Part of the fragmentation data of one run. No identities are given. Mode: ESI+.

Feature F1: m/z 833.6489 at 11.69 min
213.9557 / 5
449.7737 / 5
551.3911 / 8
833.6456 / 999

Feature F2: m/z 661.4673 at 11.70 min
195.0988 / 136
279.0601 / 87
399.3073 / 379
405.2238 / 276
467.3721 / 106
479.2733 / 999
480.2774 / 184
489.3537 / 448
490.3568 / 123
661.4694 / 629

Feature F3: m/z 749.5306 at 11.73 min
323.0840 / 67
367.1117 / 603
425.3233 / 67
487.3588 / 999
488.3662 / 41
549.3114 / 77
567.3249 / 583
749.5305 / 682

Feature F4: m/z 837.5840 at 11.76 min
353.2640 / 184
367.1120 / 143
373.2340 / 294
411.1382 / 188
455.1636 / 375
531.3836 / 294
575.4111 / 999
611.4626 / 702
655.3781 / 241
837.5828 / 939

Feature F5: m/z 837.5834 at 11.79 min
299.1972 / 131
353.2657 / 164
373.2332 / 307
411.1382 / 306
455.1631 / 487
531.3877 / 339
575.4104 / 999
611.4606 / 579
655.3792 / 209
837.5845 / 832

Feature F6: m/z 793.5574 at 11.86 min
279.0588 / 48
323.0848 / 51
367.1124 / 141
411.1378 / 497
469.3506 / 77
487.3620 / 105
531.3852 / 999
593.3427 / 75
611.3517 / 320
793.5557 / 706

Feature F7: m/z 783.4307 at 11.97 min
270.9850 / 106
273.1790 / 82
329.0268 / 52
555.2190 / 999
556.2222 / 241
783.4263 / 480

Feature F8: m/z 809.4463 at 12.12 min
270.9851 / 161
299.1952 / 87
329.0282 / 87
555.2192 / 999
556.2218 / 181
561.3956 / 324
562.3986 / 68
581.2348 / 574
582.2384 / 120
809.4391 / 789

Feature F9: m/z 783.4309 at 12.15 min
270.9852 / 111
273.1794 / 92
329.0266 / 51
555.2191 / 999
556.2223 / 289
557.2198 / 67
783.4269 / 442

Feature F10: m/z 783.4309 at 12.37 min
270.9853 / 107
273.1793 / 96
329.0269 / 48
555.2191 / 999
556.2222 / 191
783.4265 / 479

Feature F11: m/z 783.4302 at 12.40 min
270.9851 / 113
273.1791 / 84
329.0264 / 54
555.2187 / 999
556.2219 / 180
783.4260 / 461

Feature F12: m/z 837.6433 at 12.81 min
323.0866 / 29
367.1108 / 57
411.1385 / 98
455.1636 / 50
487.3617 / 41
531.3851 / 116
575.4095 / 97
583.2454 / 21
655.3723 / 30
837.6431 / 999

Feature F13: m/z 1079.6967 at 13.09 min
168.0577 / 31
309.2782 / 173
310.2801 / 168
311.2836 / 46
337.3100 / 128
338.3157 / 119
635.7601 / 31
903.1000 / 39
917.1592 / 42
1079.6907 / 999

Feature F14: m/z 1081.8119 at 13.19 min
167.0302 / 22
351.7782 / 21
478.0287 / 23
531.7927 / 23
592.5304 / 21
748.8486 / 21
933.8181 / 24
979.5088 / 21
990.3270 / 22
1081.8167 / 999

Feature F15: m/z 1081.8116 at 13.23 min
144.1505 / 24
171.8195 / 24
175.1499 / 24
352.7027 / 26
557.9872 / 23
742.4626 / 23
892.7974 / 24
1013.8370 / 23
1069.5062 / 25
1081.8179 / 999

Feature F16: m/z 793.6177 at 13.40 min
230.1256 / 14
323.0850 / 30
355.3710 / 13
367.1113 / 112
411.1384 / 64
443.3281 / 26
487.3598 / 113
531.3844 / 117
611.3419 / 34
793.6179 / 999

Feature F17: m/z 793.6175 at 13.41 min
323.0847 / 41
367.1107 / 93
399.3051 / 20
411.1373 / 60
443.3339 / 33
487.3588 / 108
531.3857 / 112
549.3080 / 19
611.3533 / 37
793.6179 / 999

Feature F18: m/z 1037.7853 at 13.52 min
215.1916 / 16
239.2867 / 17
246.8411 / 17
279.0387 / 15
283.7580 / 17
562.2184 / 15
647.1487 / 16
1019.4421 / 24
1032.1805 / 18
1037.7876 / 999

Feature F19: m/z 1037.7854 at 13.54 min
52.9476 / 14
112.9491 / 14
114.9011 / 14
496.1576 / 20
734.0367 / 15
778.3140 / 14
800.9656 / 14
885.1068 / 15
962.8975 / 14
1037.7849 / 999

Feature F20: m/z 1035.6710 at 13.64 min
125.0012 / 23
142.0023 / 21
309.2779 / 95
310.2807 / 84
311.2866 / 40
337.3079 / 72
338.3105 / 105
339.3178 / 32
850.2991 / 27
1035.6646 / 999

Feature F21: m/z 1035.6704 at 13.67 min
309.2776 / 48
310.2820 / 45
338.3125 / 40
409.0265 / 22
471.1610 / 23
618.2670 / 18
761.7292 / 18
847.4445 / 17
880.1216 / 18
1035.6643 / 999

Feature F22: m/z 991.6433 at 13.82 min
309.2772 / 89
310.2819 / 100
311.2823 / 18
337.3076 / 61
338.3130 / 70
339.3138 / 27
379.8100 / 22
434.2517 / 18
527.5685 / 17
991.6373 / 999

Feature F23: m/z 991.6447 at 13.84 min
181.2252 / 24
309.2775 / 102
310.2815 / 105
311.2851 / 32
337.3081 / 57
338.3134 / 66
339.3156 / 35
645.9052 / 23
766.1393 / 20
991.6387 / 999

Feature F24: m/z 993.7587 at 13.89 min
61.9205 / 15
66.9299 / 14
106.0302 / 16
108.9353 / 15
216.7691 / 15
435.2617 / 15
465.4324 / 16
501.3817 / 14
627.1710 / 14
993.7629 / 999

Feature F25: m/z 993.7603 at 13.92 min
119.9007 / 12
135.0410 / 13
251.7822 / 11
314.2739 / 11
354.0176 / 11
529.5610 / 12
544.0372 / 13
634.7706 / 11
769.7982 / 15
993.7612 / 999

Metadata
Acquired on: LTQ Orbitrap Elite
Run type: pooled QC
Title: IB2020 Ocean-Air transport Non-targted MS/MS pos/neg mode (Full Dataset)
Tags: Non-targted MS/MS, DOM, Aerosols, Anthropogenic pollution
